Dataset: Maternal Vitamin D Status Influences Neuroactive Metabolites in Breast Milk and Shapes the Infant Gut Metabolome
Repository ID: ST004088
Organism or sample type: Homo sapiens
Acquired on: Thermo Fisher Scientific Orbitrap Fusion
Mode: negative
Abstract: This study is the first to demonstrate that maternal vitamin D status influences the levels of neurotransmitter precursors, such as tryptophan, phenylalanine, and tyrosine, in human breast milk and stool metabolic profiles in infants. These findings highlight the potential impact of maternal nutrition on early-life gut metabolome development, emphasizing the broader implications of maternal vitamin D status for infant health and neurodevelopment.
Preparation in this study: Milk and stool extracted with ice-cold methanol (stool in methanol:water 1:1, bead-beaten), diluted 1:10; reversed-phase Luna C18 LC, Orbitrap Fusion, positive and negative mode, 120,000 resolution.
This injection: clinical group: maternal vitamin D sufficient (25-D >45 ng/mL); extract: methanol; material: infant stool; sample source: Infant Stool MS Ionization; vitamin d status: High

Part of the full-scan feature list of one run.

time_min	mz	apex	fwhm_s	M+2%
1.66	156.9629	1.2e5	6	-
1.67	129.0557	8.1e4	6	-
1.69	470.9041	3.8e4	5	27
1.69	356.9235	7.3e4	5	-
1.69	454.9267	6.0e4	4	35
1.69	259.0787	5.8e4	8	-
1.69	343.8931	4.7e4	5	-
1.69	457.8738	2.6e4	5	30
1.69	372.8961	2.0e4	6	-
1.69	373.0586	2.0e4	5	-
1.71	522.9143	2.8e4	5	44
1.71	538.8909	2.0e4	5	-
1.71	590.9012	1.8e4	5	38
1.72	327.0658	3.6e4	11	-
1.72	224.9503	2.8e4	9	-
1.72	298.8961	2.4e4	7	-
1.72	424.9087	4.2e4	7	33
1.72	222.0371	2.7e4	10	-
1.73	476.9212	6.0e4	7	-
1.73	440.8838	2.4e4	6	34
1.73	222.9347	1.8e4	8	-
1.74	227.9668	6.8e4	12	-
1.75	162.9824	2.8e4	4	-
1.75	310.9310	4.4e4	11	-
1.75	395.0532	2.6e4	10	-
1.75	242.9399	2.6e4	11	-
1.75	508.8718	2.2e4	7	-
1.75	628.8705	2.0e4	8	-
1.76	242.9435	8.8e4	12	8
1.76	492.8964	3.4e4	7	-
1.76	544.9088	2.8e4	7	29
1.76	560.8832	2.6e4	7	39
1.76	292.9378	2.0e4	9	-
1.77	363.9419	5.0e4	10	-
1.77	612.8958	2.1e4	7	-
1.78	364.9380	5.6e4	10	-
1.80	430.9281	1.1e5	10	-
1.80	446.9025	7.1e4	10	20
1.80	514.8903	5.9e4	9	17
1.80	310.9272	5.4e4	10	-
